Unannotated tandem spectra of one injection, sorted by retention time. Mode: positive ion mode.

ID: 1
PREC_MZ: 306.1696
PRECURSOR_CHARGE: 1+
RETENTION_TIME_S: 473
#Product m/z	Rel. Int.
81.0701	8
93.0699	27
105.0700	22
107.0856	8
119.0492	7
121.0648	9
133.0648	7
143.0858	6
147.0442	8
149.0598	15
151.0755	39
155.0856	6
197.1326	15
199.1482	6
207.1171	17
215.1431	6
225.1277	57
243.1380	67
253.1224	5
271.1328	51
289.1433	100
306.1718	8
//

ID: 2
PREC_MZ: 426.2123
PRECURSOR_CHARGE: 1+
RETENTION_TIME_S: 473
#Product m/z	Rel. Int.
101.0599	98
127.0730	38
193.1199	61
229.1221	44
253.1234	38
271.1330	56
285.1483	45
289.1434	37
299.1276	55
299.1641	40
303.1588	47
313.1427	62
314.1931	56
317.1381	42
331.1541	86
345.1702	42
349.1660	37
359.1493	80
363.1811	49
377.1596	100
391.1728	93
409.1858	75
//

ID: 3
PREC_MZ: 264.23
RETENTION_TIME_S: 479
#Product m/z	Rel. Int.
81.0700	3
95.0855	3
109.1013	4
123.1168	2
163.1116	1
219.1746	100
232.0978	2
249.1517	2
264.2335	38
//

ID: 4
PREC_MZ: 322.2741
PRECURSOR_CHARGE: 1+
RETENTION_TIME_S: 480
#Product m/z	Rel. Int.
84.0447	6
84.0808	6
98.0602	8
101.0598	82
116.0706	15
118.0863	69
130.0863	47
135.0446	5
151.0755	6
152.1076	5
166.1587	7
184.1333	60
186.1490	47
198.1493	21
252.1958	48
254.2115	100
287.1655	11
290.1421	6
299.0602	8
304.2043	5
305.1763	19
322.2760	94
//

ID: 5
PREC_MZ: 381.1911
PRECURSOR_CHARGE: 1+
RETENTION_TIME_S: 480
#Product m/z	Rel. Int.
81.0702	65
107.0856	84
109.0650	69
119.0856	91
133.1012	68
145.1013	75
157.1014	67
161.0963	68
163.0755	70
187.1118	66
201.1273	70
215.1070	80
229.1224	74
243.1380	78
257.1544	82
271.1329	80
285.1493	80
289.1425	71
303.1591	99
331.1541	100
363.1803	74
381.1902	84
//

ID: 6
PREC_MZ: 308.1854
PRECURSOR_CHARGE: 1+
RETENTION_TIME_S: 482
#Product m/z	Rel. Int.
93.0700	5
95.0856	2
105.0699	1
107.0856	4
123.0805	4
125.0962	1
135.0806	1
151.0755	21
153.0912	32
171.0806	2
177.0913	4
179.0704	2
199.1483	2
201.1636	1
209.1326	1
217.1590	2
227.1433	10
245.1537	28
255.1380	1
273.1485	14
291.1591	100
//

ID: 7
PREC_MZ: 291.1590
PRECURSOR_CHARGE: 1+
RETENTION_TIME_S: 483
#Product m/z	Rel. Int.
81.0700	6
93.0700	21
95.0856	11
105.0700	9
107.0856	20
123.0805	24
135.0807	6
151.0755	75
153.0911	88
157.1012	8
171.0806	9
171.1168	7
177.0913	15
199.1486	8
213.1274	7
217.1590	11
227.1432	30
231.1017	7
231.1380	8
245.1537	58
273.1485	25
291.1588	100
//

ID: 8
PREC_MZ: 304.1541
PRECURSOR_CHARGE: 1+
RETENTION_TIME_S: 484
#Product m/z	Rel. Int.
147.0441	41
149.0597	12
173.0597	3
195.1171	2
197.0962	1
197.1325	1
207.1169	4
208.0882	3
223.1119	100
225.1275	1
241.1224	37
251.1065	2
269.1171	21
287.1276	65
304.1542	2
//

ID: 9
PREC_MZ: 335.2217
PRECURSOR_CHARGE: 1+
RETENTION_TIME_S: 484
#Product m/z	Rel. Int.
81.0700	27
95.0856	31
109.1012	22
119.0856	30
133.1014	24
145.1012	23
157.1014	22
159.1170	29
171.1171	28
173.1326	45
185.1323	24
205.1226	31
217.1228	31
219.1384	34
229.1226	22
243.1383	53
257.1539	22
299.2004	52
305.2108	59
317.1750	24
317.2111	100
335.2214	60
//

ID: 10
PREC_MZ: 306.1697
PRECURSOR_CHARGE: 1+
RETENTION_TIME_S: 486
#Product m/z	Rel. Int.
93.0699	48
95.0856	23
105.0699	25
107.0855	10
121.0648	19
123.0805	12
133.0648	10
139.0755	11
143.0856	8
149.0598	15
151.0755	60
157.1013	10
187.1116	10
197.1326	24
199.1481	8
207.1172	10
215.1431	9
225.1277	61
243.1380	49
253.1223	8
271.1329	100
289.1433	90
//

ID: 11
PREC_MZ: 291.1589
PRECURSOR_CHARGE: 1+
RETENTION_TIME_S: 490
#Product m/z	Rel. Int.
93.0701	31
107.0856	31
123.0807	23
143.0859	20
145.1011	29
151.0755	41
153.0911	64
157.1013	30
159.1172	20
171.0808	21
171.1170	32
185.0960	21
199.1123	21
203.1056	20
213.1281	21
227.1434	37
231.1007	34
231.1375	34
245.1536	71
259.1048	25
273.1477	39
291.1582	100
//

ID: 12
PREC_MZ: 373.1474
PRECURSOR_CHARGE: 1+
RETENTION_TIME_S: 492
#Product m/z	Rel. Int.
81.0700	9
97.0648	8
107.0857	13
109.0648	10
111.0439	8
119.0856	11
121.1012	9
123.0804	9
131.0855	8
133.1013	9
135.0805	10
145.1014	12
149.0963	9
157.1014	12
161.0970	8
173.0965	9
175.0754	10
185.0965	8
203.1063	10
313.1423	10
355.1919	11
373.1527	100
//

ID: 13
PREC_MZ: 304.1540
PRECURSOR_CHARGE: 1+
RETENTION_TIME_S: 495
#Product m/z	Rel. Int.
133.0649	2
135.0802	1
147.0441	50
149.0598	41
173.0596	3
195.1170	2
197.0962	1
197.1325	2
207.1170	5
208.0884	4
223.1120	100
225.1275	2
241.1223	44
251.1071	2
269.1171	19
287.1275	69
304.1548	3
//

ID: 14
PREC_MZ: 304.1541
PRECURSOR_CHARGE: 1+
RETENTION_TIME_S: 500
#Product m/z	Rel. Int.
147.0440	100
149.0596	10
173.0597	5
197.1322	1
208.0882	2
223.1119	48
241.1223	48
251.1066	2
269.1170	18
287.1275	68
304.1539	2
//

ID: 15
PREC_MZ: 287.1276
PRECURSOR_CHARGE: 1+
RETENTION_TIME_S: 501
#Product m/z	Rel. Int.
91.0542	1
147.0441	100
149.0598	9
173.0598	5
195.1172	1
208.0885	3
223.1120	33
241.1225	20
269.1172	4
287.1281	16
//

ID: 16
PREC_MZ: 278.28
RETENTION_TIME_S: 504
#Product m/z	Rel. Int.
81.0701	1
95.0856	1
109.1013	1
123.1172	1
135.0806	1
163.1120	1
177.1277	1
218.1169	1
231.9956	1
233.1903	27
246.1118	1
250.0056	1
263.1665	1
278.2839	100
//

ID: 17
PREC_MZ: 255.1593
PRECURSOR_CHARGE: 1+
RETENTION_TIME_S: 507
#Product m/z	Rel. Int.
95.0856	5
107.0857	3
109.1013	15
111.0806	3
123.0807	2
123.1169	2
125.0962	4
135.0805	4
135.1169	2
137.0963	6
139.0755	11
149.1327	11
151.1122	2
151.1483	11
153.0910	3
167.1432	8
175.1483	2
191.1431	4
193.1589	4
195.1382	100
237.1483	2
255.1597	9
//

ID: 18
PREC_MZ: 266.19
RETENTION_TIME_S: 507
#Product m/z	Rel. Int.
83.0857	1
100.1122	7
143.1181	1
225.1965	33
234.1488	1
251.1671	1
266.1905	100
//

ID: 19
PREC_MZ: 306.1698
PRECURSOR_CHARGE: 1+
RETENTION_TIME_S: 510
#Product m/z	Rel. Int.
93.0700	35
105.0700	30
107.0856	9
119.0856	8
121.0648	29
123.0805	9
129.0183	22
130.0217	13
133.0648	11
149.0599	11
151.0755	36
157.1014	17
175.0756	14
179.0705	15
187.0755	12
197.1326	29
207.1174	8
225.1290	26
243.1382	86
253.1225	9
271.1329	45
289.1434	100
//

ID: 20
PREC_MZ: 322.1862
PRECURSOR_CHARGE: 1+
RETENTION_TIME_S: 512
#Product m/z	Rel. Int.
111.0076	3
129.0181	100
139.0025	4
147.0287	3
157.0132	7
185.0808	69
203.0913	10
259.1537	6
//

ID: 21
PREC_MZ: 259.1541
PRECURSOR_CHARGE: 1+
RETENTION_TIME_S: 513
#Product m/z	Rel. Int.
87.0078	1
111.0077	2
129.0183	100
185.0810	10
//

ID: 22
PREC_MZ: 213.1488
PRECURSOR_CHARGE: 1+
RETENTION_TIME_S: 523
#Product m/z	Rel. Int.
81.0701	4
83.0857	6
93.0700	2
95.0856	2
99.0806	3
107.0857	2
109.0649	5
109.1013	2
111.0806	3
121.1012	2
125.1328	2
127.0755	100
135.1170	3
139.0755	13
149.1326	2
153.1277	5
167.1433	3
171.1381	4
172.1695	1
177.1279	1
195.1382	52
213.1483	16
//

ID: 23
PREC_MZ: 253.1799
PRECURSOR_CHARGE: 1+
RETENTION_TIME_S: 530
#Product m/z	Rel. Int.
81.0337	2
81.0701	3
85.0649	5
93.0699	2
95.0492	89
95.0855	2
105.0699	3
107.0856	3
109.0649	3
119.0856	5
121.1012	9
127.0754	100
133.1012	3
145.1013	5
147.0805	3
159.1170	3
161.1326	4
163.1119	3
179.1431	2
185.1326	4
203.1432	4
221.1538	6
//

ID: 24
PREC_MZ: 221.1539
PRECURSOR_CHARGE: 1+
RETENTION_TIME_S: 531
#Product m/z	Rel. Int.
81.0338	5
85.0649	5
93.0700	18
95.0492	100
95.0855	6
105.0700	8
107.0856	7
119.0857	12
121.1012	8
133.1012	7
143.0857	6
145.1013	9
147.0806	6
159.1170	5
161.0963	7
161.1325	11
163.1118	7
175.1485	5
177.1275	5
185.1326	13
203.1433	16
221.1537	23
//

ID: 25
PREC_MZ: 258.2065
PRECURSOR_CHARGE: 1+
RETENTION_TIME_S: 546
#Product m/z	Rel. Int.
81.0701	9
83.0857	7
93.0700	3
95.0856	8
97.0649	3
97.1013	5
107.0856	7
109.1012	2
111.0805	3
121.1013	6
125.0961	2
131.0856	2
135.1169	2
163.1483	21
173.1327	9
180.1748	23
181.1588	10
191.1432	2
198.1855	4
208.1697	6
223.1696	2
226.1805	100
//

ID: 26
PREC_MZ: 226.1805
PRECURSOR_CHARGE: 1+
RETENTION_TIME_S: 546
#Product m/z	Rel. Int.
79.0546	7
81.0702	19
83.0857	20
84.9599	12
93.0700	8
95.0857	21
97.0651	8
97.1012	15
100.0756	5
107.0857	17
111.0803	8
121.1013	15
124.1120	6
143.9970	9
162.0074	20
163.1484	29
173.1323	10
180.1749	76
181.1591	11
198.1852	10
208.1698	10
226.1806	100
//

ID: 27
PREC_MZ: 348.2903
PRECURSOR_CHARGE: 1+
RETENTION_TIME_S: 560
#Product m/z	Rel. Int.
85.1014	20
88.0758	5
100.0758	4
127.1483	2
135.0806	4
177.1278	1
191.1434	1
222.1493	10
261.2214	3
330.3155	1
348.2909	100
//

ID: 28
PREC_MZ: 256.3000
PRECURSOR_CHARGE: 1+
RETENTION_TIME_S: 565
#Product m/z	Rel. Int.
144.1748	14
256.3000	100
//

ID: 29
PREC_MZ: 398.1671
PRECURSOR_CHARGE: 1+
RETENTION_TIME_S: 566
#Product m/z	Rel. Int.
107.0864	1
119.0865	1
121.1022	1
133.1022	1
135.0814	1
243.1389	1
271.1332	2
283.0306	18
285.0108	1
285.0457	8
289.1432	1
297.0461	100
301.0416	2
317.1386	1
331.1900	2
339.0933	6
345.2041	1
349.1640	3
363.2168	1
366.2801	3
380.2935	1
398.1663	90
//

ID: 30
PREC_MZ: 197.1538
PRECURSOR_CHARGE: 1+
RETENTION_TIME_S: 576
#Product m/z	Rel. Int.
79.0545	1
81.0701	5
83.0494	3
83.0857	4
85.0650	1
95.0856	11
97.1013	5
107.0855	1
109.0649	6
109.1013	6
119.0857	1
123.0805	14
123.1166	1
126.0675	2
127.0754	13
137.0961	1
137.1324	1
141.0910	5
151.1483	7
179.1070	1
179.1427	1
197.1537	100
//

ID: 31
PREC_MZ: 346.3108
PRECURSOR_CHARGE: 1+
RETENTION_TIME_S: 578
#Product m/z	Rel. Int.
83.0858	1
91.0543	2
95.0857	1
114.0919	1
114.1278	15
121.0649	4
126.1278	1
135.0806	1
163.1118	1
177.1275	8
199.1323	1
233.1902	21
234.1851	1
254.2475	1
264.2312	1
278.2197	1
290.2473	1
310.2484	1
328.3000	3
346.3104	100
//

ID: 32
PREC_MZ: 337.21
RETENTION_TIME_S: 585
#Product m/z	Rel. Int.
101.0233	4
102.0267	2
111.0076	3
112.0109	1
119.0339	3
120.0372	1
129.0182	100
130.0216	48
139.0026	4
140.0059	2
143.0339	33
144.0373	21
157.0133	4
158.0166	3
171.0289	2
172.0323	2
185.0809	52
186.0843	73
217.1072	9
218.1107	16
259.1532	1
260.1573	7
//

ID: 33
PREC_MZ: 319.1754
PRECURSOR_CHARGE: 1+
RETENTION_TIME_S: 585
#Product m/z	Rel. Int.
101.0235	7
111.0078	4
119.0340	2
129.0184	100
139.0027	6
143.0341	30
157.0135	4
171.0290	2
185.0811	51
217.1075	3
//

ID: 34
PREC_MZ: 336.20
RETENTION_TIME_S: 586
#Product m/z	Rel. Int.
101.0234	5
111.0077	3
119.0340	2
129.0183	100
139.0027	5
143.0340	38
157.0134	4
171.0290	3
185.0810	92
217.1074	18
259.1542	6
//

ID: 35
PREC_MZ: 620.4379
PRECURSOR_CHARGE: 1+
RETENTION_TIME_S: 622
#Product m/z	Rel. Int.
87.0443	20
89.0599	100
121.0650	26
131.0704	9
133.0861	71
147.0807	15
149.0964	5
165.0913	21
175.0970	5
177.1127	23
191.1069	5
209.1175	8
233.1904	32
259.2060	4
270.3156	22
277.2164	48
321.2435	10
362.3802	4
447.3480	4
491.2858	8
603.4123	18
620.4377	8
//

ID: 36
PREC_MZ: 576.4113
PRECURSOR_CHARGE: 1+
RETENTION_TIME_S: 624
#Product m/z	Rel. Int.
87.0443	7
89.0599	48
93.0700	2
121.0649	16
131.0704	3
133.0861	38
147.0807	8
149.0965	2
165.0914	12
177.1126	11
191.1068	2
209.1176	5
233.1904	15
270.3157	100
271.3191	9
277.2163	25
321.2425	4
359.2076	2
447.2598	7
447.3477	3
559.3853	12
576.4137	4
//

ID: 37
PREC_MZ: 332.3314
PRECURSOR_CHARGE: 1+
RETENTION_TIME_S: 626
#Product m/z	Rel. Int.
91.0543	34
240.2688	20
332.3311	100
//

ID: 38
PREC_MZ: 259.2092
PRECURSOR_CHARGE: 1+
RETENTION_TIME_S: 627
#Product m/z	Rel. Int.
77.0058	8
81.0701	3
83.0857	14
85.1014	4
87.0264	3
91.0213	4
95.0856	3
97.1013	11
101.0421	2
105.0369	3
109.1013	2
111.1169	4
115.0577	2
119.0526	3
123.1168	1
129.0733	2
133.0683	4
147.0839	3
149.1329	1
161.0997	3
175.1152	2
259.2090	100
//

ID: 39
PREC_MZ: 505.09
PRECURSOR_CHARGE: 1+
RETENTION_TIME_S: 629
#Product m/z	Rel. Int.
91.0575	38
93.0368	1
114.0733	3
149.0451	12
167.0556	31
190.0717	1
299.0616	2
344.9765	2
400.9846	12
402.9644	15
418.9957	100
442.0118	1
447.3478	2
489.0557	3
//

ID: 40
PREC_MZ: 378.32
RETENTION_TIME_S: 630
#Product m/z	Rel. Int.
111.0076	3
129.0182	100
139.0026	4
157.0132	7
185.0808	49
259.1539	7
378.3158	58
//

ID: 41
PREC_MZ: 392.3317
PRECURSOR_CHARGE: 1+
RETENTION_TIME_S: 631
#Product m/z	Rel. Int.
129.0183	19
139.0027	1
157.0134	2
185.0811	17
259.1542	4
392.3317	100
//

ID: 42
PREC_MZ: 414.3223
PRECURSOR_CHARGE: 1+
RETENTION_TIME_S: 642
#Product m/z	Rel. Int.
85.1014	21
87.0443	1
89.0598	50
91.0542	3
93.0700	9
95.0492	2
95.0855	1
119.0493	2
119.0856	1
121.0649	75
133.0861	26
147.0806	6
165.0913	47
177.1125	8
183.1019	5
209.1175	13
227.1282	3
247.2058	6
271.1542	100
291.2318	4
397.2954	7
414.3163	12
//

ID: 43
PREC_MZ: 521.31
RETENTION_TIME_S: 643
#Product m/z	Rel. Int.
91.0576	1
111.0054	1
140.0445	1
155.0317	1
167.0557	1
183.0631	1
199.0578	1
223.0641	11
225.0433	14
227.0226	2
271.1151	1
281.0510	1
283.0307	1
299.0617	16
409.1813	1
521.3091	100
//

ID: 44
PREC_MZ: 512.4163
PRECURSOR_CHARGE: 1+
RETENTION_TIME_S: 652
#Product m/z	Rel. Int.
83.0858	2
85.1014	18
87.0442	4
89.0598	100
97.1013	5
99.1169	2
107.0704	2
111.1170	3
113.1325	1
117.0911	6
133.0861	58
169.1953	2
177.1124	18
213.2215	3
221.1387	3
239.1492	2
257.2477	8
283.1751	2
301.2735	4
327.2014	8
447.3475	3
495.3896	12
//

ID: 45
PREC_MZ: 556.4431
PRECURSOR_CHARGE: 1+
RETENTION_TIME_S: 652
#Product m/z	Rel. Int.
85.1014	19
87.0442	6
89.0599	100
91.0581	4
97.1015	5
111.1169	4
117.0913	8
131.0707	3
133.0861	58
167.0562	4
177.1125	20
213.2218	3
221.1382	3
257.2480	9
270.3157	5
301.2739	5
371.2285	7
400.9865	3
418.9958	14
447.3478	4
489.0555	8
539.4133	9
//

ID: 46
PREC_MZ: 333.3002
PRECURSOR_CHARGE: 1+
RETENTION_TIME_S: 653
#Product m/z	Rel. Int.
81.0701	3
85.1014	56
89.0599	100
95.0856	4
107.0703	6
107.0857	4
109.1014	3
119.0859	3
121.1013	4
133.0861	20
135.1168	4
145.1012	3
147.1169	4
151.0967	60
159.1173	3
161.1325	3
173.1327	4
187.1478	3
201.1635	3
213.1640	3
227.1796	3
283.2421	14
//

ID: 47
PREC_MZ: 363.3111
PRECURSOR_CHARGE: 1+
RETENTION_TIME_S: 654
#Product m/z	Rel. Int.
83.0857	1
85.1014	17
87.0443	1
89.0599	100
97.1014	3
99.1170	2
107.0704	6
111.1170	2
133.0861	36
151.0967	5
177.1125	6
195.1230	19
257.2486	1
363.3088	4
//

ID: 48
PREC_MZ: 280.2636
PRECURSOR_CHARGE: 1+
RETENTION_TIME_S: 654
#Product m/z	Rel. Int.
81.0701	80
83.0857	52
93.0700	21
95.0856	95
97.1013	41
100.0757	18
107.0857	20
109.1013	69
119.0857	19
121.1013	26
123.1169	35
133.1013	31
135.1169	23
137.1327	18
147.1170	26
149.1328	24
161.1328	22
163.1484	22
165.1641	19
245.2266	71
263.2370	100
280.2627	66
//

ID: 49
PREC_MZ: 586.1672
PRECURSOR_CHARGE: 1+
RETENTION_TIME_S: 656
#Product m/z	Rel. Int.
91.0575	35
167.0556	21
181.0717	6
199.1696	13
223.0643	11
225.0436	12
253.0750	15
283.0312	4
285.0103	11
297.0461	44
299.0634	14
315.0579	8
329.0734	8
344.9794	7
355.0706	4
359.0293	8
371.0646	36
400.9854	9
418.9956	100
445.0832	11
489.0569	28
519.1027	11
//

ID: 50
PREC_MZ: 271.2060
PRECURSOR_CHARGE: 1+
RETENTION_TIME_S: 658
#Product m/z	Rel. Int.
95.0856	1
109.1014	6
119.0856	1
133.1012	1
145.1016	2
155.0857	3
159.0808	3
159.1172	3
169.1014	3
173.0963	1
175.1119	1
183.1172	6
187.1120	36
197.1323	4
201.1275	2
211.1488	1
215.1438	8
225.1640	5
229.1594	3
243.1740	2
253.1957	9
271.2057	100
//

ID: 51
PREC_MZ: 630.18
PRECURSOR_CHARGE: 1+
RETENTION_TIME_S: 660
#Product m/z	Rel. Int.
91.0575	30
149.0452	3
167.0558	7
223.0641	36
225.0433	37
227.0224	6
268.9783	4
281.0506	10
283.0305	7
285.0097	32
297.0824	10
299.0616	100
303.0193	3
344.9776	1
355.0705	75
359.0289	13
371.1024	3
373.0812	8
418.9960	2
429.0900	6
447.3476	3
563.0751	2
//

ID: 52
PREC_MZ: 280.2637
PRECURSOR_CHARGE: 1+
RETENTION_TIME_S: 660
#Product m/z	Rel. Int.
81.0701	91
83.0858	48
93.0700	20
95.0857	100
97.1013	38
100.0758	19
107.0857	27
109.1014	67
114.0914	18
119.0856	23
121.1014	24
123.1169	32
133.1015	29
135.1168	24
137.1323	16
147.1170	24
149.1328	20
161.1327	26
163.1487	19
245.2265	63
263.2370	74
280.2611	73
//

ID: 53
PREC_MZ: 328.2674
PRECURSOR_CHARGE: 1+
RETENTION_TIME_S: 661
#Product m/z	Rel. Int.
81.0701	92
83.0857	54
93.0700	22
95.0856	100
97.1013	36
107.0857	25
109.1013	71
114.0915	19
119.0857	28
121.1013	31
123.1169	40
133.1013	41
135.1169	24
147.1170	31
149.1326	22
161.1327	27
163.1483	20
175.1483	19
245.2266	89
263.2371	96
280.2635	70
328.2642	38
//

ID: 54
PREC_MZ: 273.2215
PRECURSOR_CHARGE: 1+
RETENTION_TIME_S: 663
#Product m/z	Rel. Int.
77.0059	1
97.1012	1
109.0637	1
109.1016	1
133.1008	1
147.0809	1
161.0965	2
189.1276	4
213.1636	1
217.1591	100
//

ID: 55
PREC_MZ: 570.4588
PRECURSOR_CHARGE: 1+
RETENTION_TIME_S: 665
#Product m/z	Rel. Int.
83.0858	3
85.1015	15
87.0444	5
89.0599	100
97.1012	3
99.1168	2
111.1172	5
117.0910	5
133.0861	61
177.1125	19
221.1395	3
223.0637	10
225.0432	5
227.2011	22
237.0796	15
271.2638	6
283.1763	3
299.0617	10
315.2902	3
371.2277	6
447.3492	5
553.4310	8
//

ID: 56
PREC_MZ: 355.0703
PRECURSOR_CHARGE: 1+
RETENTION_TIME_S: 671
#Product m/z	Rel. Int.
75.0261	1
81.0702	2
83.0858	1
91.0575	100
93.0365	2
95.0856	4
97.1012	1
109.1015	3
114.0735	7
135.1168	1
262.2534	4
266.9997	3
268.9784	18
285.0098	84
290.2477	1
292.2636	2
303.0204	16
314.2578	2
320.2568	1
337.2866	6
355.0704	89
//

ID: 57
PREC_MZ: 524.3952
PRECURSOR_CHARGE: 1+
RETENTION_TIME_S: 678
#Product m/z	Rel. Int.
79.0545	7
83.0492	11
89.0598	12
93.0700	56
95.0853	7
107.0855	7
109.1014	13
111.0803	13
115.0755	56
121.1012	16
133.1014	7
139.0756	18
147.1165	7
149.1326	23
153.0911	44
157.0868	7
159.1170	20
171.1019	100
185.1327	12
191.1426	7
227.1797	14
489.3566	15
//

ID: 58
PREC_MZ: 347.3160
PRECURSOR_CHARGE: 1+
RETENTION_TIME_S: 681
#Product m/z	Rel. Int.
83.0857	2
85.1013	17
89.0598	100
97.1013	3
99.1166	1
107.0703	6
111.1169	1
130.0864	1
133.0860	17
151.0966	31
//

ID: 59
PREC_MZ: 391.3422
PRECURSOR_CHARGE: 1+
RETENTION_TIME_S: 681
#Product m/z	Rel. Int.
81.0698	2
83.0857	3
85.1013	18
89.0598	100
97.1014	5
99.0807	2
107.0703	6
109.1011	1
111.1178	1
133.0859	32
149.0929	1
151.0968	5
177.1127	3
195.1231	18
230.8127	1
262.7080	1
350.2600	8
389.1287	1
//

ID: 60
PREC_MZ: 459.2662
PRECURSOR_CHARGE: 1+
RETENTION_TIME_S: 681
#Product m/z	Rel. Int.
77.0953	2
83.0857	2
95.0857	2
118.9901	2
123.1162	2
132.1257	2
140.8409	2
214.1812	4
253.1584	2
256.8302	2
257.9744	2
291.0782	67
347.1410	66
360.9769	2
403.2035	100
403.3178	2
428.3274	2
459.2639	12
//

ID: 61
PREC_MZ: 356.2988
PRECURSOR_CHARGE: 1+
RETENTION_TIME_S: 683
#Product m/z	Rel. Int.
81.0701	71
83.0858	37
93.0702	16
95.0856	84
97.1010	30
100.0759	16
107.0857	19
109.1014	54
119.0853	18
121.1009	33
123.1171	33
133.1012	23
147.1169	20
149.1339	13
161.0962	9
161.1331	15
273.2581	45
291.2678	100
308.2949	42
315.2721	18
339.2739	32
356.2957	46
//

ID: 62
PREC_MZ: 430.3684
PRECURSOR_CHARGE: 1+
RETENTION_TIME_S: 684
#Product m/z	Rel. Int.
81.0702	11
83.0859	4
91.0540	7
93.0700	100
95.0856	9
98.0966	8
105.0700	8
107.0856	8
109.1014	9
110.0965	17
119.0859	3
121.1016	5
123.1173	3
133.1013	78
135.1174	4
149.1335	2
150.1280	12
151.1119	58
168.1385	40
245.2293	5
263.2364	7
430.3693	64
//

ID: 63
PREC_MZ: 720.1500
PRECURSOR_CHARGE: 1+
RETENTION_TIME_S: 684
#Product m/z	Rel. Int.
91.0576	65
149.0453	36
167.0558	77
181.0710	29
237.0802	99
238.0815	27
239.0761	42
285.0086	14
299.0616	34
359.0280	51
371.0655	49
415.0368	14
418.9944	9
445.0840	45
460.9507	28
478.9599	9
534.9695	100
552.9786	32
623.0390	8
639.0317	50
640.0748	9
653.0848	36
//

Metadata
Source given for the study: environmental samples
Instrument: Q Exactive
Preparation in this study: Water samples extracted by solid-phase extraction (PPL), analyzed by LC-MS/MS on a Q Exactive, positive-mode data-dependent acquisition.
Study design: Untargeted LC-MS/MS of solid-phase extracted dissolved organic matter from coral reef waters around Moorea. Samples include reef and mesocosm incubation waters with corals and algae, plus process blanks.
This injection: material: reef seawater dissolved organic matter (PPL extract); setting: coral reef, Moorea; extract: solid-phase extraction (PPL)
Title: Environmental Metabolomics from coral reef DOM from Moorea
